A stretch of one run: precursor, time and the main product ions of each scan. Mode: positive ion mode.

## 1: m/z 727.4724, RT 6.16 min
Very strong, 70-100%: m/z 727.473
Weak, 0-10%: m/z 159.090 / 195.009 / 244.228 / 310.293 / 337.216 / 341.200 / 368.197 / 377.237 / 393.315 / 484.983 / 536.501 / 537.500 / 554.516 / 589.531 / 636.494 / 646.431 / 685.442 / 709.286 / 712.520 / 723.424 / 725.690

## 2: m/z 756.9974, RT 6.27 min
Very strong, 70-100%: m/z 756.992
Weak, 0-10%: m/z 101.075 / 130.096 / 184.082 / 250.182 / 251.157 / 254.264 / 309.248 / 371.241 / 376.341 / 405.914 / 528.278 / 550.602 / 563.519 / 580.525 / 654.771 / 675.440 / 753.695 / 754.694

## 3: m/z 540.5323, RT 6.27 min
Very strong, 70-100%: m/z 311.297 / 540.538
Strong, 30-70%: m/z 256.267 / 282.280 / 283.268 / 284.290
Medium, 10-30%: m/z 285.295 / 299.308 / 312.301 / 441.803 / 442.799 / 443.808 / 459.817 / 495.829
Weak, 0-10%: m/z 102.085 / 257.272 / 258.272 / 270.853 / 274.262 / 275.290 / 281.300 / 300.311 / 339.330 / 369.809 / 395.167 / 439.847 / 440.839 / 444.811 / 460.811 / 461.812 / 496.832 / 497.808

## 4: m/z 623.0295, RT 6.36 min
Very strong, 70-100%: m/z 540.007 / 623.028
Strong, 30-70%: m/z 477.988 / 558.018
Medium, 10-30%: m/z 267.944 / 269.941 / 289.943 / 331.953 / 351.961 / 393.971 / 413.975 / 415.969 / 455.985 / 475.993 / 541.007
Weak, 0-10%: m/z 125.991 / 204.975 / 212.918 / 245.938 / 247.936 / 274.931 / 287.948 / 290.931 / 291.939 / 292.930 / 309.951 / 311.952 / 329.956 / 333.947 / 352.953 / 353.957 / 373.961 / 391.979 / 395.967 / 457.982 / 478.984

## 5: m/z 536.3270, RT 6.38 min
Very strong, 70-100%: m/z 282.279
Strong, 30-70%: m/z 365.168 / 441.802
Medium, 10-30%: m/z 253.052 / 256.269 / 281.296 / 283.281 / 299.309 / 309.106 / 367.802 / 442.800 / 495.826 / 496.813
Weak, 0-10%: m/z 177.013 / 254.053 / 284.292 / 300.309 / 311.280 / 368.793 / 371.842 / 385.804 / 403.806 / 421.215 / 426.802 / 437.849 / 439.825 / 440.846 / 443.789 / 459.812 / 475.819 / 477.822 / 478.834 / 493.834 / 497.845

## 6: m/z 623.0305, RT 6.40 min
Very strong, 70-100%: m/z 540.005 / 623.030
Strong, 30-70%: m/z 477.989
Medium, 10-30%: m/z 289.945 / 331.955 / 351.960 / 393.969 / 413.978 / 415.971 / 455.985 / 475.994 / 558.017
Weak, 0-10%: m/z 125.990 / 204.974 / 245.938 / 247.938 / 267.943 / 269.943 / 274.933 / 285.958 / 287.946 / 288.934 / 290.929 / 292.927 / 309.954 / 311.948 / 329.962 / 333.945 / 349.970 / 353.957 / 373.964 / 395.967 / 457.981 / 478.987 / 541.011 / 559.020

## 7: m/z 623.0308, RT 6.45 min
Very strong, 70-100%: m/z 540.007 / 623.031
Strong, 30-70%: m/z 477.987 / 558.017
Medium, 10-30%: m/z 289.949 / 331.952 / 393.970 / 413.976 / 415.972 / 455.987 / 475.994 / 541.008
Weak, 0-10%: m/z 125.988 / 204.981 / 227.932 / 245.940 / 247.933 / 248.974 / 265.942 / 267.945 / 269.940 / 274.931 / 287.948 / 290.928 / 291.941 / 311.948 / 329.959 / 351.963 / 352.944 / 353.958 / 373.971 / 395.968 / 416.948 / 457.981 / 478.991 / 559.023

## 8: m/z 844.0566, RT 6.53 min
Very strong, 70-100%: m/z 844.059
Medium, 10-30%: m/z 94.068 / 226.166 / 345.719 / 417.749 / 423.867 / 433.872 / 444.879 / 449.043 / 465.905 / 495.340 / 514.342 / 633.021 / 668.839 / 680.276 / 762.515 / 763.022 / 785.539 / 820.562 / 821.128 / 835.269 / 840.453 / 841.566
Weak, 0-10%: m/z 291.207 / 460.250 / 801.530 / 804.201 / 839.548 / 840.225

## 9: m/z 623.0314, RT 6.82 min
Very strong, 70-100%: m/z 540.010 / 623.031
Strong, 30-70%: m/z 393.979 / 477.990 / 558.015
Medium, 10-30%: m/z 246.928 / 265.943 / 269.938 / 287.946 / 289.948 / 290.929 / 311.954 / 329.952 / 331.955 / 349.972 / 351.968 / 373.967 / 413.974 / 415.976 / 455.989 / 476.001 / 478.987 / 541.007 / 619.369 / 620.379
Weak, 0-10%: m/z 125.990 / 182.971 / 206.961 / 245.945 / 248.977 / 270.993 / 285.946 / 288.930 / 292.933 / 352.968 / 618.416

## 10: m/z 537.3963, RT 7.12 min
Very strong, 70-100%: m/z 537.395
Weak, 0-10%: m/z 282.282 / 283.275 / 369.209 / 385.809 / 437.840 / 439.827 / 441.803 / 442.797 / 443.810 / 459.830 / 460.826 / 475.826 / 477.832 / 495.836 / 496.836

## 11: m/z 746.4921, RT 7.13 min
Very strong, 70-100%: m/z 495.267 / 551.327
Strong, 30-70%: m/z 439.207 / 496.270 / 552.331 / 607.399
Medium, 10-30%: m/z 608.394
Weak, 0-10%: m/z 327.087 / 363.179 / 381.225 / 383.159 / 384.140 / 440.207 / 441.218 / 497.258 / 553.333 / 609.415 / 616.993 / 638.759 / 663.449 / 664.465 / 665.471 / 729.537

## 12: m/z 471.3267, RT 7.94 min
Very strong, 70-100%: m/z 471.330
Weak, 0-10%: m/z 425.324

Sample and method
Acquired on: microTOF LC
Preparation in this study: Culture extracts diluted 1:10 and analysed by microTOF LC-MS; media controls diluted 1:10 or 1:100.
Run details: run type: medium control; medium: R5 medium
Data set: Streptomyces species QL37 standards
